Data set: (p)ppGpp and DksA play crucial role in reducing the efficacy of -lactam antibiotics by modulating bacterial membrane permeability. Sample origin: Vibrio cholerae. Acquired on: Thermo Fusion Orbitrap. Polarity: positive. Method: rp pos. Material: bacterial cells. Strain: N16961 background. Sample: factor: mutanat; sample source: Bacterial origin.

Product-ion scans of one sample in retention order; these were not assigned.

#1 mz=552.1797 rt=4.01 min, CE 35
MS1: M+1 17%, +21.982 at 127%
abundant: m/z 152.0573
less abundant: m/z 57.0169 78.9280 81.0331 85.1102 251.2649 313.7768 346.6688 470.0068

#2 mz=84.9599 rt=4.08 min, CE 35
abundant: m/z 54.6456 61.9328 67.9424 68.6564 83.4340

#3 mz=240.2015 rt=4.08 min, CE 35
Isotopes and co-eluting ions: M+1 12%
abundant: m/z 76.9190 78.9066 135.1798 235.2599

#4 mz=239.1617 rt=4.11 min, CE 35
abundant: m/z 57.0045 59.8949 73.0471 75.9970 119.0379 123.9192 225.0604 239.1627

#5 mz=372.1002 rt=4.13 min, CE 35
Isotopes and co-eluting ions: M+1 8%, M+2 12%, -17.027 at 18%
abundant: m/z 73.0472 91.0579 285.0109 286.0110 356.0718
less abundant: m/z 74.0468 92.0573 268.9789 269.9796 355.0712
low abundance: m/z 61.0107 74.0505 92.0611 101.0603 111.0444 143.9772 255.7999 268.0011 300.0633 338.3673

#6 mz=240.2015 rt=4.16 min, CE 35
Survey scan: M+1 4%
abundant: m/z 54.4221 70.0211 77.1609 80.3427 95.8501 102.3817 122.5830 146.4425 173.5465 186.3518 233.2211 233.4178

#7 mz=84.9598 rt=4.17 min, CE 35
abundant: m/z 62.3493 63.3740 65.4607 78.2579

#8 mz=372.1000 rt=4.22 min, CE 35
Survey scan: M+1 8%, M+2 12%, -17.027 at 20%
abundant: m/z 73.0472 91.0578 285.0107 286.0106 356.0719
less abundant: m/z 74.0468 92.0572 268.9796 269.9791
low abundance: m/z 61.0106 74.0504 92.0609 149.0452 167.0561 268.0004 300.0630 355.0707

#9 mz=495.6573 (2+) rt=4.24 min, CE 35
abundant: m/z 136.0624 428.0383
less abundant: m/z 72.0813 412.2395 483.3134 495.6588 508.0053 563.2794
low abundance: m/z 115.0329 137.0657 141.0486 173.5351 184.0906 186.1065 212.0863 257.1803 283.1600 381.2447 410.0267 484.3159 492.2079 564.2825

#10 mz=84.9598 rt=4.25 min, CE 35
abundant: m/z 52.3161 53.8250 57.1720 64.2346 67.9908

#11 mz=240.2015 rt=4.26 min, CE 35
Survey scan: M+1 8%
abundant: m/z 51.8635 53.8202 58.3031 59.1583 135.8069 173.5460 228.8607 240.2025

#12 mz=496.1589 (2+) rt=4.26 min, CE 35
abundant: m/z 72.0812 136.0624 428.0387
less abundant: m/z 412.2389 483.3133 496.1600 508.0052 563.2798 564.2833
low abundance: m/z 50.3673 63.3004 77.2019 115.0330 137.0656 145.4929 185.8921 186.1072 186.5251 191.9796 212.0855 257.1791 328.0373 410.0271 413.2422 429.0413 484.3136 492.2073 617.2126

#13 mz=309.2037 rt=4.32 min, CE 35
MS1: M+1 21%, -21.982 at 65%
abundant: m/z 149.9933 309.2062
less abundant: m/z 54.0033 149.9695 149.9765 150.0009

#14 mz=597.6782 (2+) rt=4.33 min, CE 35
abundant: m/z 97.0289 138.0556 173.0927 395.6785 605.2804
less abundant: m/z 126.0555 128.0712 144.0661 168.0661 186.0768 239.1035 302.1358 396.1802 445.1948 462.2213 516.2319
low abundance: m/z 96.0447 98.0606 139.0587 244.1301 284.1252 301.1401 329.1356 333.1779 373.1733 405.0108 517.2355 606.2830

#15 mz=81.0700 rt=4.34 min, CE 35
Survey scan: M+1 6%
abundant: m/z 79.0546 81.0704

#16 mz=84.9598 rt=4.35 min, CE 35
abundant: m/z 50.6682 52.3544 52.5331 52.7372 61.3037 66.3535

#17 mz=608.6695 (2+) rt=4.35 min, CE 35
abundant: m/z 173.0927 426.9930
less abundant: m/z 128.0711 200.9331 249.0490 302.1357 329.0160 347.0263 516.2320 605.2795
low abundance: m/z 97.0290 138.0556 144.0660 216.9880 239.1035 284.1255 296.9547 301.1404 314.9653 333.1776 373.1735 406.6647 427.9962 445.1940 462.2217 701.3036 790.3473

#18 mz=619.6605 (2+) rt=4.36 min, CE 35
abundant: m/z 426.9929
less abundant: m/z 200.9330 249.0489 329.0161 347.0270 448.9763 812.3281
low abundance: m/z 58.8381 64.2191 73.4607 76.1073 76.4010 76.8634 85.0016 85.9580 138.0554 145.1219 165.3042 173.0926 296.9541 331.1304 350.9982 427.9972 487.2519 507.8961 557.4142 813.3348 986.0988

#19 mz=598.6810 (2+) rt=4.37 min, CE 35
abundant: m/z 97.0289 138.0555 173.0927 396.1801
less abundant: m/z 126.0555 128.0714 139.0587 144.0661 168.0659 174.0959 186.0768 239.1038 302.1354 395.6779 396.6823 516.2308 517.2363 605.2794 606.2825
low abundance: m/z 98.0320 98.0604 303.1406 333.1779 373.1739 405.0107 445.1954 462.2213 607.2861

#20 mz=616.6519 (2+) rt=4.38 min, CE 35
abundant: m/z 138.0554 320.0736 414.6524
less abundant: m/z 301.0065 379.1329 415.1534 442.9660
low abundance: m/z 51.3075 53.2725 68.5370 95.2398 118.2808 125.0037 137.1760 144.0661 237.0605 241.2727 277.5932 315.6172 333.4572 366.3599 500.1677 560.1161 761.4765

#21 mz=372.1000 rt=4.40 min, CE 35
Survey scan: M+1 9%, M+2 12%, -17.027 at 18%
abundant: m/z 73.0472 91.0579 285.0107 286.0106 356.0717
less abundant: m/z 74.0467 268.9797 269.9792
low abundance: m/z 74.0504 92.0573 92.0610 111.0512 172.1174 268.0003 300.0626 355.0711

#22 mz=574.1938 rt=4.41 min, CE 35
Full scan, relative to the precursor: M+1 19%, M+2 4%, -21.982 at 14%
abundant: m/z 298.0910 299.0945
less abundant: m/z 226.0695
low abundance: m/z 208.0588 227.0730

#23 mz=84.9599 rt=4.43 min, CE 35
abundant: m/z 54.0573 58.7103 70.4404 79.0222

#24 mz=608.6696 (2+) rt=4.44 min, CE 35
abundant: m/z 173.0927 426.9933
less abundant: m/z 138.0555 200.9333 249.0485 296.9550 302.1360 329.0162 347.0269 516.2324 605.2803
low abundance: m/z 128.0709 130.8968 173.5331 174.0963 216.9877 239.1042 284.1259 314.9649 427.9963 445.1968 458.6279 462.2210 496.3788 701.3026 790.3488 1103.3962 1116.0786

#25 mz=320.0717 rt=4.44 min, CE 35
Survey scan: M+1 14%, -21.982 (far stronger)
abundant: m/z 320.0731
less abundant: m/z 80.0001 109.0348 149.9730 149.9814 149.9983 150.0077 156.8790 157.2041 178.1284 188.0544 248.7557 278.7395

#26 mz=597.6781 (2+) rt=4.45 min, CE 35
abundant: m/z 97.0289 138.0556 173.0928 395.6783 605.2804
less abundant: m/z 126.0556 128.0712 144.0661 168.0662 173.5321 186.0770 239.1039 302.1360 396.1803 445.1955 462.2200 516.2315
low abundance: m/z 98.0605 173.5551 173.5648 204.0869 274.9729 284.1249 329.1346 333.1780 373.1737 405.0117 790.3525

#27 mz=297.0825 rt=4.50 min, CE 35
abundant: m/z 73.0471 91.0578 149.9974 267.0002 281.0524 283.0322
less abundant: m/z 67.9546 112.9733 124.0738 149.9695 149.9890 214.2442 246.8166

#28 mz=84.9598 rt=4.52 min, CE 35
abundant: m/z 54.8125 61.6301 63.9979 64.6828

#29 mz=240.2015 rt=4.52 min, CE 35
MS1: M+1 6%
abundant: m/z 50.8205 58.7758 60.1890 60.7934 65.4211 67.5280 67.8512 92.3066 103.4410 131.5076 193.2305 199.1151 211.8712

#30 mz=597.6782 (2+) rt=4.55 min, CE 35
abundant: m/z 97.0289 138.0555 173.0927 395.6782 605.2805
less abundant: m/z 126.0552 128.0712 144.0664 168.0661 186.0765 239.1035 302.1358 396.1797 445.1951 462.2217 516.2343
low abundance: m/z 136.0623 139.0589 244.1298 284.1245 329.1360 333.1781 373.1736 405.0103 498.2246 517.2380 606.2844 945.2906
